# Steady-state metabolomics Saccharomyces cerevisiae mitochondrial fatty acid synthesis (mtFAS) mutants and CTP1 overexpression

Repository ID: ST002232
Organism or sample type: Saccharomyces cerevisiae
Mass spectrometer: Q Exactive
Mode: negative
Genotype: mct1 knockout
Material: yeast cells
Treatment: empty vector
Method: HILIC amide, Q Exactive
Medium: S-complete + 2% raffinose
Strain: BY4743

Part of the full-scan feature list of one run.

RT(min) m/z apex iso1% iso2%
12.99 113.025 8.5e6 9 -
12.99 89.025 5.6e6 - -
12.99 71.014 3.8e6 - -
12.99 926.247 3.0e6 - -
12.99 83.014 2.8e6 - -
12.99 243.044 2.6e6 - -
12.99 347.098 2.2e6 - -
12.99 241.012 5.1e6 - -
12.99 505.989 3.2e6 - -
12.99 402.011 2.6e6 - -
12.99 478.168 1.5e6 - -
12.99 141.019 1.3e6 - -
13.00 119.035 2.1e6 - -
13.00 549.151 1.7e6 - -
13.00 407.124 1.5e6 - -
13.00 95.014 1.4e6 - -
13.00 339.992 8.7e6 - -
13.01 71.014 4.3e6 - -
13.01 421.075 3.8e6 16 -
13.01 843.158 3.1e6 - -
13.01 191.027 2.7e6 - -
13.01 647.144 2.2e6 - -
13.01 662.163 1.4e6 - -
13.01 96.960 7.9e6 - -
13.01 207.051 2.5e6 - -
13.01 131.035 2.0e6 - -
13.02 87.009 5.6e6 - -
13.02 134.047 5.5e6 - -
13.02 639.095 3.0e6 - -
13.02 376.944 2.1e6 - -
13.02 211.001 1.6e6 - -
13.02 443.020 1.4e6 - -
13.02 99.009 1.4e6 - -
13.02 134.028 5.0e6 - -
13.02 661.160 4.7e6 - -
13.02 120.013 2.5e6 - -
13.02 587.124 2.4e6 28 -
13.02 368.999 2.2e6 - -
13.03 223.056 2.4e6 - -
13.03 128.040 2.0e6 - -
13.03 881.114 1.8e6 - -
13.03 193.024 1.7e6 - -
13.03 243.062 1.6e6 - -
13.03 88.041 2.2e6 - -
13.03 83.014 1.9e6 - -
13.03 346.056 1.8e6 - -
13.03 129.039 1.6e6 - -
13.03 159.030 1.4e6 - -
13.04 258.038 1.5e6 - -
13.04 96.960 7.9e6 - -
13.04 113.025 6.8e6 - -
13.04 125.025 5.8e6 - -
13.04 154.062 1.6e6 - -
13.04 139.004 1.4e6 - -
13.04 545.166 2.8e6 - -
13.04 699.115 1.6e6 - -
13.05 442.017 8.5e6 - -
13.05 401.130 1.9e6 28 -
13.05 387.115 2.0e6 15 -
13.06 439.086 7.6e6 17 -
13.06 130.088 4.1e6 - -
13.06 222.064 3.7e6 - -
13.06 235.076 1.5e6 - -
13.07 71.014 3.3e6 - -
13.07 737.071 2.0e6 - -
13.07 623.122 1.7e6 21 -
13.07 259.016 1.5e6 - -
13.07 113.025 6.7e6 - -
13.07 96.973 2.7e6 - -
13.07 114.056 1.3e6 - -
13.08 482.961 3.4e6 - -
13.08 721.098 1.4e6 - -
13.10 383.119 2.3e6 - -
13.10 97.030 2.2e6 - -
13.10 83.014 2.0e6 - -
13.11 89.025 3.9e6 - -
13.11 191.027 2.5e6 - -
13.11 233.045 1.4e6 - -
13.11 117.020 1.8e6 - -
13.14 146.046 1.8e6 - -
13.14 113.025 6.1e6 - -
13.14 87.009 4.3e6 - -
13.15 125.025 5.0e6 - -
13.15 133.015 3.4e6 - -
13.16 83.014 1.8e6 - -
13.16 191.027 2.1e6 - -
13.17 71.014 2.5e6 - -
13.17 96.960 9.3e6 - -
13.17 112.012 1.7e6 - -
13.19 125.025 5.1e6 - -
13.19 130.088 3.9e6 - -
13.20 128.040 2.0e6 6 -
13.20 666.218 1.9e6 30 8
13.24 83.014 1.6e6 - -
13.25 130.088 4.0e6 - -
13.25 73.029 1.7e6 - -
13.25 340.605 1.4e6 - -
13.25 682.218 2.3e6 - -
13.28 133.015 3.5e6 - -
13.29 96.960 8.8e6 - -
13.29 130.088 3.6e6 - -
13.31 133.014 3.4e6 - -
13.31 230.126 1.9e6 11 -
13.32 141.020 2.2e6 - -
13.33 96.960 8.5e6 - -
13.35 301.966 1.8e6 - -
13.35 176.936 2.3e6 - -
13.35 191.027 1.3e6 - -
13.37 96.960 8.6e6 - -
13.38 423.030 1.4e6 18 -
13.41 96.960 8.0e6 - -
13.45 202.120 3.9e6 - -
13.46 96.960 8.0e6 - -
13.48 130.088 3.2e6 - -
13.52 96.960 8.0e6 - -
13.54 96.960 7.1e6 - -
13.56 665.215 6.7e6 28 8
13.58 87.009 3.0e6 - -
13.61 78.959 9.8e6 - -
13.63 96.960 6.5e6 - -
13.66 438.102 4.1e6 - -
13.67 85.030 2.9e6 - -
13.67 124.041 2.0e6 - -
13.70 134.048 3.0e6 - -
13.71 78.959 9.1e6 - -
13.71 497.210 3.0e6 - -
13.72 130.088 3.0e6 - -
13.74 78.959 8.7e6 - -
13.78 96.960 6.6e6 - -
13.79 78.959 8.5e6 - -
13.80 96.960 6.5e6 - -
13.85 78.959 7.9e6 - -
13.85 96.960 6.0e6 - -
13.89 78.959 7.7e6 - -
13.89 469.204 4.5e6 - -
13.91 412.146 1.8e6 - -
13.92 96.970 8.2e6 - -
13.93 762.207 2.5e6 28 10
13.93 87.009 2.3e6 - -
13.94 124.041 2.0e6 - -
13.96 85.030 2.1e6 - -
13.98 96.970 7.9e6 - -
14.01 124.041 1.9e6 - -
14.02 78.959 7.0e6 - -
14.03 96.970 7.8e6 - -
14.07 124.041 2.0e6 - -
14.07 134.895 1.3e6 - -
14.09 178.884 2.7e6 - -
14.12 96.970 7.5e6 - -
14.12 96.960 5.4e6 - -
14.19 78.959 7.1e6 - -
14.23 196.895 2.3e6 - -
14.25 124.041 2.0e6 - -
14.26 78.959 6.2e6 - -
14.30 113.025 2.4e6 - -
14.30 124.041 2.0e6 - -
14.31 78.959 6.0e6 - -
14.35 124.041 1.9e6 - -
14.37 96.960 4.4e6 - -
14.38 96.970 6.4e6 - -
14.39 78.959 5.9e6 - -
14.40 78.959 6.0e6 - -
14.43 96.970 6.5e6 - -
14.43 78.959 5.9e6 - -
14.44 78.959 5.3e6 - -
14.49 106.041 1.6e6 - -
14.52 78.959 5.6e6 - -
14.53 134.895 1.5e6 - -
14.55 96.970 6.1e6 - -
14.56 78.959 5.4e6 - -
14.58 96.970 5.9e6 - -
14.60 78.959 5.3e6 - -
14.65 96.970 5.8e6 - -
14.65 96.960 4.0e6 - -
14.65 134.895 1.6e6 - -
14.67 194.906 1.4e6 - -
14.70 78.959 4.8e6 - -
14.75 96.970 5.8e6 - -
14.75 96.960 3.7e6 - -
14.80 96.960 3.6e6 - -
14.83 96.970 5.6e6 - -
14.85 78.959 5.1e6 - -
14.85 96.960 3.3e6 - -
14.92 134.895 1.7e6 - -
14.94 113.025 1.5e6 - -
14.94 96.970 5.6e6 - -
14.95 78.959 4.8e6 - -
14.99 85.030 1.5e6 - -
15.04 78.959 4.8e6 - -
15.05 78.959 5.2e6 - -
15.09 78.959 5.3e6 - -
15.11 96.970 6.2e6 - -
15.11 78.959 5.3e6 - -
15.14 96.970 5.7e6 - -
15.16 96.970 6.1e6 - -
15.17 134.047 1.9e6 - -
15.18 134.047 1.9e6 - -
15.23 78.959 5.5e6 - -
15.23 217.003 2.4e6 - -
15.24 96.970 6.5e6 - -
